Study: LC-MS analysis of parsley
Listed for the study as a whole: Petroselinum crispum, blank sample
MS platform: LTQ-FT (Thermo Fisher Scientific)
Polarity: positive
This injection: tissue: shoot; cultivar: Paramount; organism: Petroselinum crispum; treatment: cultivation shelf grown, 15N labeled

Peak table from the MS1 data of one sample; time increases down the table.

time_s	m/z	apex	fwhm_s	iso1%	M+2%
3035	525.1969	5.6e4	16	35	-
3035	552.8981	5.1e4	10	-	-
3036	654.2971	9.8e4	14	29	-
3036	691.1337	5.2e4	11	-	-
3037	552.9096	5.1e4	7	-	-
3039	501.1451	1.1e5	16	18	-
3039	614.3487	5.5e4	9	-	-
3039	637.2707	4.9e4	14	48	-
3039	423.1651	4.3e4	15	31	-
3039	552.9185	4.2e4	10	-	-
3040	653.2753	1.1e5	16	31	19
3043	763.2450	6.5e4	15	34	-
3043	614.3248	5.8e4	14	-	-
3043	552.8938	5.1e4	12	-	-
3043	789.8453	3.4e4	26	-	-
3046	552.8783	5.3e4	16	-	-
3048	631.2333	5.6e4	16	37	-
3048	681.7721	4.3e4	8	-	-
3049	691.1035	5.1e4	25	-	-
3049	769.2868	4.3e4	20	52	-
3049	713.2606	4.0e4	17	43	-
3051	691.0941	5.1e4	21	-	-
3051	819.2115	5.0e4	14	37	32
3053	1229.3894	3.9e4	20	72	-
3053	502.6194	3.5e4	17	-	-
3056	421.2070	1.1e5	14	24	-
3056	614.2973	5.2e4	11	-	-
3056	552.8694	4.6e4	13	-	-
3056	691.0817	4.3e4	8	-	-
3056	1199.2734	4.2e4	38	59	29
3057	301.0707	9.3e4	35	18	-
3059	611.2187	9.7e4	13	22	-
3059	614.3142	5.9e4	19	-	-
3059	552.8844	5.0e4	19	-	-
3061	610.2346	1.2e5	14	28	5
3061	549.1602	9.2e4	16	31	-
3061	575.1971	4.8e4	16	30	-
3062	841.4070	4.3e4	36	46	-
3064	614.3318	4.9e4	8	-	-
3065	779.2032	1.2e5	16	42	-
3067	614.3415	5.1e4	6	-	-
3067	552.9089	4.6e4	8	-	-
3069	851.2615	3.6e4	16	41	17
3070	703.2961	3.7e4	14	42	-
3072	995.3038	4.5e4	32	-	-
3073	460.1813	9.3e4	16	23	-
3073	443.1548	5.5e4	16	-	-
3073	425.1442	4.5e4	18	33	-
3075	481.1107	3.5e4	18	21	-
3075	765.2605	3.5e4	13	35	-
3080	589.2703	5.9e4	12	-	-
3080	607.3326	5.3e4	12	23	-
3080	552.8894	4.2e4	22	-	-
3084	529.2364	3.9e4	14	28	-
3085	767.2037	3.5e4	14	31	-
3087	614.3033	4.1e4	12	-	-
3087	691.0871	3.4e4	9	-	-
3094	935.3190	9.8e4	13	45	18
3094	1103.2885	3.4e4	15	43	-
3096	631.2023	5.9e4	15	32	-
3097	914.4967	3.8e4	10	51	-
3099	697.2648	4.1e4	30	42	-
3100	614.3500	7.0e4	12	-	-
3100	552.9163	5.7e4	12	-	-
3100	789.8677	3.6e4	24	-	-
3102	719.2189	5.6e4	17	37	-
3102	271.0601	3.7e4	14	-	-
3104	552.9069	5.9e4	19	-	-
3104	444.2111	5.5e4	10	-	-
3105	656.3272	8.1e4	14	87	-
3105	295.1024	8.0e4	19	14	-
3105	293.1958	7.4e4	9	14	-
3105	552.8950	6.9e4	10	-	-
3105	667.2907	5.9e4	15	37	-
3105	888.4295	5.6e4	15	73	-
3107	821.3656	1.2e5	10	37	7
3107	717.4272	1.1e5	14	41	-
3107	981.5128	9.6e4	10	52	12
3107	868.4433	7.1e4	12	76	-
3107	871.4519	6.4e4	16	41	-
3107	463.1943	6.0e4	17	-	-
3107	427.1447	5.7e4	13	19	-
3107	265.0918	5.5e4	13	-	-
3107	873.4273	5.0e4	18	40	24
3107	1113.5545	4.8e4	10	53	-
3107	1080.5592	4.3e4	12	116	-
3107	953.4082	4.2e4	9	45	-
3107	903.3855	4.1e4	16	-	-
3107	574.3068	3.8e4	10	-	-
3107	1290.7280	3.5e4	12	55	-
3107	998.5396	3.4e4	10	-	-
3109	452.1978	1.2e5	16	41	-
3109	1045.2470	6.6e4	16	52	25
3109	1300.6600	5.6e4	10	118	-
3109	887.4256	5.3e4	16	-	-
3109	1088.0430	4.0e4	12	-	-
3109	444.7133	3.6e4	16	-	-
3111	963.2570	9.4e4	14	57	14
3111	614.3401	6.4e4	19	-	-
3111	691.1313	6.0e4	17	-	-
3111	502.6443	3.8e4	17	-	-
3113	902.3816	7.3e4	18	-	-
3113	823.2973	3.8e4	15	57	-
3114	478.1498	5.1e4	17	-	-
3116	614.3459	6.3e4	16	-	-
3116	691.1370	5.8e4	6	-	-
3116	581.2444	5.5e4	13	29	-
3116	502.6492	3.9e4	8	-	-
3116	1022.5028	3.4e4	12	50	-
3118	598.2708	1.2e5	15	31	-
3118	721.2079	1.1e5	13	36	-
3118	699.2862	7.7e4	15	29	-
3118	691.1480	4.3e4	25	-	-
3119	793.2919	4.3e4	13	35	-
3121	614.3584	5.1e4	25	-	-
3121	552.9241	4.7e4	16	-	-
3121	993.2675	3.5e4	18	-	-
3121	955.2727	3.4e4	14	49	-
3122	449.2382	6.1e4	16	25	-
3125	466.2647	8.3e4	18	20	-
3129	429.1391	5.2e4	13	18	-
3130	614.3591	5.3e4	26	-	-
3130	552.9265	4.4e4	22	-	-
3132	665.1713	5.3e4	13	37	-
3135	639.2860	8.3e4	15	29	-
3135	483.1344	5.6e4	14	17	-
3137	531.2519	9.9e4	14	28	-
3137	614.3784	4.2e4	10	-	-
3137	691.1749	3.5e4	16	-	-
3142	823.2965	8.0e4	14	48	12
3142	691.1513	4.5e4	26	-	-
3147	641.1505	5.1e4	14	41	-
3147	921.3031	3.9e4	18	47	19
3151	781.2185	1.2e5	17	38	8
3153	723.1767	4.3e4	15	30	-
3159	691.1349	3.9e4	72	-	-
3162	637.1764	7.5e4	14	29	-
3164	641.2653	9.8e4	22	30	9
3164	614.3573	4.5e4	22	-	-
3166	751.2446	8.7e4	16	41	11
3166	783.2338	7.9e4	16	36	12
3166	552.9136	4.0e4	40	-	-
3172	466.2645	4.7e4	16	28	-
3174	865.3493	9.2e4	16	44	14
3174	1111.8124	4.9e4	20	117	-
3179	627.2857	7.9e4	18	25	8
3179	721.2337	4.6e4	16	36	-
3181	1112.0620	5.4e4	31	100	-
3181	614.3400	4.7e4	14	-	-
3181	552.9080	4.1e4	14	-	-
3185	851.2607	5.4e4	19	42	16
3185	614.3728	3.7e4	26	-	-
3186	995.3755	4.7e4	15	48	-
3188	651.2590	1.0e5	15	37	9
3190	614.3508	4.4e4	29	-	-
3190	552.9171	3.8e4	27	-	-
3190	691.1433	3.5e4	27	-	-
3195	509.1654	9.8e4	16	23	-
3204	479.1546	7.9e4	18	26	-
3204	592.2962	3.5e4	13	29	-
3208	614.3427	4.1e4	28	-	-
3210	552.9088	3.7e4	32	-	-
3212	575.1394	1.0e5	25	28	4
3212	691.1259	3.5e4	17	-	-
3214	653.2444	3.6e4	14	30	-
3216	411.0921	4.8e4	25	17	-
3216	817.2911	3.8e4	16	48	-
3218	805.2189	1.2e5	17	37	-
3220	614.3250	4.0e4	18	-	-
3220	552.8915	3.5e4	21	-	-
3222	879.2921	7.9e4	17	53	17
3224	797.1932	6.1e4	17	46	9
3224	623.2644	5.7e4	20	36	-
3227	552.8994	4.2e4	22	-	-
3231	735.2500	5.2e4	14	35	-
3232	861.1539	5.2e4	17	39	24
3234	614.3576	4.4e4	23	-	-
3234	691.1490	3.8e4	20	-	-
3236	665.2753	7.6e4	17	36	11
3239	635.1972	1.3e5	14	33	6
3241	995.3764	6.9e4	14	66	22
3241	614.3459	4.7e4	21	-	-
3241	552.9150	4.4e4	29	-	-
3245	801.2243	4.9e4	30	39	12
3246	653.3378	4.8e4	13	31	-
3248	614.3691	4.0e4	8	-	-
3248	552.9270	3.4e4	15	-	-
3254	552.9115	4.0e4	8	-	-
3256	509.2017	1.3e5	17	27	4
3256	526.2283	4.3e4	17	36	-
3262	614.3374	4.4e4	16	-	-
3262	691.1214	4.0e4	26	-	-
3264	309.0968	7.0e4	20	15	-
3264	473.1441	3.6e4	20	32	-
3268	1023.3345	8.1e4	16	51	20
3268	1027.3086	5.4e4	14	49	-
3268	490.1708	4.8e4	24	-	-
3270	685.1763	4.3e4	16	37	-
3270	552.9034	4.0e4	28	-	-
3274	614.3515	4.9e4	14	-	-
